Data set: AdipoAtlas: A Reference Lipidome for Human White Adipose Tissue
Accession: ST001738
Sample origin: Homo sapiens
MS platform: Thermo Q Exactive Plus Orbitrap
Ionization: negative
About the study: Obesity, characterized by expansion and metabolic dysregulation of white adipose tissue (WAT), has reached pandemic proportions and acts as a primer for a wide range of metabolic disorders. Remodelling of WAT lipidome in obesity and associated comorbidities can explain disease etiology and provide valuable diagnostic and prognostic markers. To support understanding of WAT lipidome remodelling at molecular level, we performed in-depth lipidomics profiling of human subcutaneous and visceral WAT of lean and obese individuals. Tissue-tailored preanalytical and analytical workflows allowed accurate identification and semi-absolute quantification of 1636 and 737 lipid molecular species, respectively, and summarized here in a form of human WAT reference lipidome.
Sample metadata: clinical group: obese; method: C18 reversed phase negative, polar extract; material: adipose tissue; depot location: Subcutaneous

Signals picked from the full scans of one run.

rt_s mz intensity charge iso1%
62 142.996 7.9e4 - -
62 444.094 7.7e4 - -
62 346.196 7.0e4 - -
62 133.051 6.0e4 - -
62 283.080 3.8e4 - -
62 183.027 6.2e4 - -
63 234.928 4.6e4 - -
63 793.362 3.8e4 - -
63 112.989 1.1e5 - -
63 278.954 6.7e4 - -
63 1030.816 5.1e4 - -
63 164.947 4.0e4 - -
64 962.828 6.8e4 - -
64 1166.789 6.0e4 - -
64 176.896 5.0e4 - -
64 302.101 3.8e4 - -
64 139.897 2.6e5 - -
64 103.040 1.7e5 - -
64 213.038 1.0e5 - -
64 1268.770 3.9e4 - -
65 213.015 5.4e5 1 9
65 241.069 2.5e5 - -
65 187.929 5.6e4 - -
65 189.058 5.4e4 - -
65 143.939 5.2e4 - -
65 113.061 4.5e4 - -
65 173.082 1.1e6 1 10
65 147.066 3.4e5 - -
65 159.066 1.9e5 - -
65 228.960 1.7e5 - -
65 215.092 1.7e5 - -
65 179.058 7.4e4 - -
65 230.958 7.0e4 - -
65 126.031 5.2e4 - -
65 191.930 4.6e4 - -
66 129.056 4.0e5 - -
66 115.040 3.7e5 - -
66 127.040 9.7e4 - -
66 186.052 6.2e4 - -
66 181.051 6.1e4 - -
66 241.125 5.2e4 - -
66 145.051 1.9e5 - -
66 402.178 1.1e5 - -
66 185.043 7.5e4 - -
66 189.077 7.3e4 - -
66 186.113 4.5e4 - -
67 115.021 9.8e4 - -
67 201.077 9.7e4 - -
67 260.070 9.3e4 - -
67 131.061 8.5e4 - -
67 352.868 6.2e4 - -
67 138.056 5.0e4 - -
67 227.092 4.8e4 - -
67 196.025 7.2e5 1 10
67 271.166 3.0e5 1 15
67 171.066 1.8e5 - -
67 496.949 1.2e5 - -
67 564.936 1.1e5 - -
67 632.924 1.1e5 - -
67 203.092 8.7e4 - -
67 274.963 8.4e4 - -
67 139.076 7.8e4 - -
67 257.103 6.2e4 - -
67 263.933 5.4e4 - -
67 253.069 5.2e4 - -
67 550.815 4.0e4 - -
67 146.025 3.9e4 - -
68 143.071 3.9e5 1 8
68 117.056 3.1e5 1 7
68 161.082 2.0e5 - -
68 217.108 1.6e5 - -
68 183.066 8.1e4 - -
68 306.880 5.2e4 - -
68 125.061 4.9e4 - -
68 768.899 4.7e4 - -
68 802.816 4.4e4 - -
68 111.045 4.2e4 - -
68 115.921 6.8e5 - -
68 255.085 8.0e4 - -
68 205.108 3.9e4 - -
69 260.932 1.1e6 1 9
69 197.082 7.7e4 - -
69 700.911 5.8e4 - -
69 267.961 4.2e4 - -
69 450.918 4.0e4 - -
69 123.081 3.7e4 - -
69 135.045 9.5e4 - -
69 165.031 4.7e4 - -
69 236.096 4.6e4 - -
69 172.098 4.3e4 - -
70 121.029 9.1e5 1 8
70 187.098 9.1e5 1 10
70 388.996 6.7e5 1 16
70 185.082 3.1e5 1 11
70 180.016 2.6e5 - -
70 264.927 1.6e5 - -
70 167.071 1.5e5 - -
70 243.124 1.1e5 - -
70 186.077 9.2e4 - -
70 257.140 7.9e4 - -
70 650.868 7.0e4 - -
70 183.005 6.8e4 - -
70 259.119 6.4e4 - -
70 220.101 6.2e4 - -
70 734.828 6.1e4 - -
70 141.056 5.8e4 - -
70 127.076 5.3e4 - -
70 219.124 4.8e4 - -
70 193.087 4.3e4 - -
70 325.059 2.9e5 1 18
70 175.098 2.6e5 1 13
70 199.098 2.3e5 - -
70 151.040 2.0e5 - -
70 226.971 1.9e5 - -
70 198.041 1.6e5 - -
70 207.060 1.3e5 - -
70 213.113 1.3e5 - -
70 171.947 1.2e5 - -
70 144.045 1.1e5 - -
70 582.881 1.1e5 - -
70 229.108 9.8e4 - -
70 245.139 9.6e4 - -
70 199.059 8.8e4 - -
70 386.981 5.5e4 - -
70 718.856 4.6e4 - -
70 392.896 4.3e4 - -
70 247.119 4.1e4 - -
70 392.912 4.1e4 - -
70 158.082 3.9e4 - -
71 131.071 8.0e5 1 7
71 163.034 6.7e5 1 9
71 462.878 1.9e5 - -
71 137.024 1.8e5 - -
71 446.906 1.3e5 - -
71 598.853 1.3e5 - -
71 236.078 1.2e5 - -
71 666.841 8.3e4 - -
71 219.060 7.2e4 - -
71 188.111 6.8e4 - -
71 227.093 6.6e4 - -
71 193.090 6.0e4 - -
71 241.108 5.6e4 - -
71 272.959 5.3e4 - -
71 273.135 4.4e4 - -
71 464.878 4.2e4 - -
72 530.866 1.4e5 - -
72 228.969 8.7e4 - -
72 395.894 4.6e4 - -
72 262.959 4.1e4 - -
72 514.893 1.3e5 - -
72 396.891 8.9e4 - -
72 362.941 7.7e4 - -
72 179.071 6.3e4 - -
73 270.961 1.3e5 - -
73 155.071 1.0e5 - -
73 165.069 1.6e5 - -
73 231.124 8.1e4 - -
73 181.087 7.6e4 - -
73 254.917 6.7e4 - -
74 157.087 3.0e5 1 11
74 208.073 5.1e4 - -
74 179.028 3.9e4 - -
74 168.030 5.8e4 - -
75 201.113 2.9e5 1 13
75 189.113 2.2e5 - -
75 424.955 6.3e4 - -
75 228.160 5.1e4 - -
75 241.145 9.0e4 - -
75 239.129 6.9e4 - -
75 177.049 5.2e4 - -
75 255.124 4.2e4 - -
75 259.924 3.8e4 - -
76 138.020 7.0e5 - -
76 183.103 3.2e5 - -
76 213.075 1.6e5 - -
76 422.957 8.5e4 - -
76 193.051 5.9e4 - -
76 252.073 5.7e4 - -
76 189.017 3.8e4 - -
77 159.103 5.0e5 - -
77 227.129 1.1e5 - -
77 215.129 9.5e4 - -
77 203.129 8.0e4 - -
77 209.085 5.4e4 - -
77 209.039 2.5e5 - -
77 225.113 1.0e5 - -
77 209.095 9.4e4 - -
77 128.878 8.6e4 - -
77 358.831 7.1e4 - -
77 362.826 5.6e4 - -
77 197.118 5.1e4 - -
77 182.021 4.1e4 - -
78 138.020 7.2e5 1 9
78 211.098 1.0e5 - -
78 360.828 9.6e4 - -
78 185.118 1.6e5 - -
78 150.002 1.4e5 - -
78 228.010 7.1e4 - -
79 102.949 3.7e5 - -
79 243.179 1.8e5 - -
79 173.118 4.4e5 1 11
79 320.953 7.2e4 - -
80 322.951 4.8e4 - -
80 540.821 3.8e4 - -
81 223.055 4.9e5 1 9
81 303.964 4.4e4 - -
82 310.164 6.8e4 - -
82 189.932 6.0e4 - -
82 253.145 6.6e4 - -
82 159.887 5.5e4 - -
82 263.878 5.3e4 - -
82 241.946 4.9e4 - -
82 247.137 3.7e4 - -
83 165.979 1.6e5 - -
83 141.092 8.5e4 - -
83 329.233 5.2e4 - -
83 308.864 4.2e4 - -
83 300.963 6.3e5 1 11
83 152.035 2.5e5 1 8
83 162.026 1.5e5 - -
83 304.959 9.4e4 - -
83 125.097 7.3e4 - -
84 312.991 7.0e4 - -
84 472.834 5.8e4 - -
84 353.161 5.5e4 - -
84 267.002 1.8e5 1 15
84 310.992 1.5e5 - -
84 138.907 5.3e4 - -
84 145.931 4.4e4 - -
84 135.902 4.1e4 - -
85 169.087 3.1e5 - -
85 334.969 5.8e4 - -
85 336.967 4.2e4 - -
85 239.090 4.0e4 - -
86 237.070 4.3e5 1 12
86 207.976 7.5e4 - -
86 199.134 2.0e5 - -
86 160.106 5.3e4 - -
86 191.932 4.2e4 - -
86 202.929 4.0e4 - -
87 171.103 4.8e5 1 9
87 227.894 2.1e5 - -
87 199.899 9.1e4 - -
87 336.859 8.4e4 - -
87 300.031 4.2e4 - -
87 205.936 4.1e4 - -
87 236.929 4.1e4 - -
88 217.144 6.7e4 - -
88 187.134 1.2e5 - -
88 153.912 4.0e4 - -
89 225.897 6.0e5 - -
89 123.902 1.4e5 - -
89 249.153 6.4e4 - -
89 269.140 4.4e4 - -
89 313.202 3.8e4 - -
90 280.192 7.2e4 - -
90 174.926 6.4e4 - -
91 289.069 1.2e5 - -
91 118.927 6.2e4 - -
91 114.934 1.0e5 - -
91 115.076 4.4e4 - -
91 246.886 3.8e4 - -
92 187.874 1.1e5 - -
92 223.902 4.3e4 - -
93 166.051 8.4e4 - -
93 148.939 5.0e4 - -
93 115.921 1.2e6 - -
93 117.929 2.3e5 - -
93 189.871 8.3e4 - -
94 179.981 1.1e5 - -
94 119.907 6.8e4 - -
94 129.867 4.2e4 - -
94 117.919 4.1e4 - -
95 144.923 2.2e5 - -
95 129.936 1.8e5 - -
95 113.926 4.9e4 - -
95 165.894 4.0e4 - -
95 173.926 5.6e5 1 3
95 179.071 2.7e5 - -
95 152.978 5.9e4 - -
96 211.088 1.8e5 - -
96 229.874 8.7e4 - -
96 211.134 7.6e4 1 19
96 257.093 5.9e4 - -
96 122.894 5.1e4 - -
96 136.892 5.0e4 - -
96 180.982 4.8e4 - -
96 359.871 4.1e4 - -
96 350.010 3.8e4 - -
96 290.197 4.6e4 - -
98 157.863 4.8e4 - -
98 210.950 3.9e4 - -
98 207.931 5.4e5 - -
98 297.107 4.0e5 1 20
98 231.932 2.0e5 - -
98 395.005 4.3e4 - -
99 235.926 7.3e5 - -
99 197.902 2.6e5 - -
99 127.870 2.5e5 - -
99 103.920 7.7e4 - -
99 233.931 5.4e4 - -
99 160.976 5.4e4 - -
99 443.831 4.5e4 - -
100 125.873 4.0e5 - -
100 150.983 2.7e5 - -
100 176.962 6.2e4 - -
100 196.885 5.3e4 - -
100 134.988 8.7e4 - -
101 205.936 3.9e4 - -
102 339.074 8.2e4 1 21
102 291.070 4.8e4 - -
102 187.942 8.6e4 - -
103 215.868 8.3e5 - -
103 205.840 3.6e5 - -
103 236.078 8.8e4 - -
103 338.859 5.9e4 - -
103 213.873 5.6e4 - -
103 375.843 4.3e4 - -
103 217.865 5.5e5 - -
103 219.863 9.7e4 - -
104 288.937 5.8e4 - -
104 184.916 5.3e4 - -
104 163.941 6.5e4 - -
104 213.150 4.3e4 - -
105 229.144 9.8e4 1 15
105 295.091 5.7e4 - -
105 304.909 5.6e4 - -
105 219.845 5.6e4 - -
105 173.118 3.9e5 - -
105 253.145 9.7e4 - -
105 307.856 7.7e4 - -
105 161.850 7.0e4 - -
106 239.903 6.3e4 - -
106 135.031 1.0e5 - -
107 193.087 7.2e4 - -
108 179.936 4.5e4 - -
109 177.092 4.9e4 - -
110 163.847 6.5e4 - -
110 270.208 4.6e4 - -
111 146.923 1.2e5 - -
111 148.919 5.0e4 - -
111 134.895 1.3e5 - -
111 209.834 1.2e5 - -
111 371.901 6.8e4 - -
112 322.887 5.9e4 - -
112 295.155 4.7e4 - -
112 261.107 4.4e4 - -
113 197.808 5.3e4 - -
114 207.837 3.4e5 - -
114 115.921 1.1e6 - -
114 163.897 1.2e5 - -
114 201.150 4.7e4 - -
114 195.811 4.5e4 - -
116 293.087 7.7e4 1 25
121 288.937 6.0e4 - -
121 214.051 5.2e4 - -
124 293.167 7.7e4 - -
125 293.184 7.2e4 - -
126 267.160 7.5e4 - -
126 207.139 5.1e4 - -
126 421.041 4.5e4 - -
127 574.073 3.8e4 - -
129 143.108 4.4e4 - -
129 407.156 3.8e4 - -
130 461.088 1.3e5 1 21
130 401.103 5.4e4 - -
130 506.086 5.1e4 - -
130 356.171 4.1e4 - -
130 236.105 1.1e6 - -
130 309.171 7.6e5 1 18
130 221.155 7.1e5 - -
130 418.041 4.0e5 1 17
130 429.151 3.5e5 1 22
130 381.150 2.3e5 - -
130 220.146 2.3e5 1 16
130 393.101 2.2e5 1 19
130 376.098 1.7e5 - -
130 387.286 1.7e5 1 23
130 329.153 1.7e5 1 24
130 351.134 1.5e5 - -
130 491.121 1.5e5 1 25
130 430.066 1.2e5 - -
130 497.138 1.2e5 - -
130 587.359 1.1e5 1 42
130 609.341 9.2e4 - -
130 640.270 8.3e4 1 37
130 529.075 7.4e4 - -
130 439.101 7.2e4 - -
130 272.036 7.0e4 - -
130 433.093 6.8e4 - -
130 612.320 6.4e4 - -
130 565.125 5.2e4 - -
130 597.063 4.8e4 - -
130 475.143 4.3e4 - -
130 422.035 4.3e4 - -
131 423.134 2.0e5 1 23
131 378.153 1.1e5 1 28
131 422.104 1.0e5 - -
131 211.134 7.1e4 - -
131 441.106 4.6e4 - -
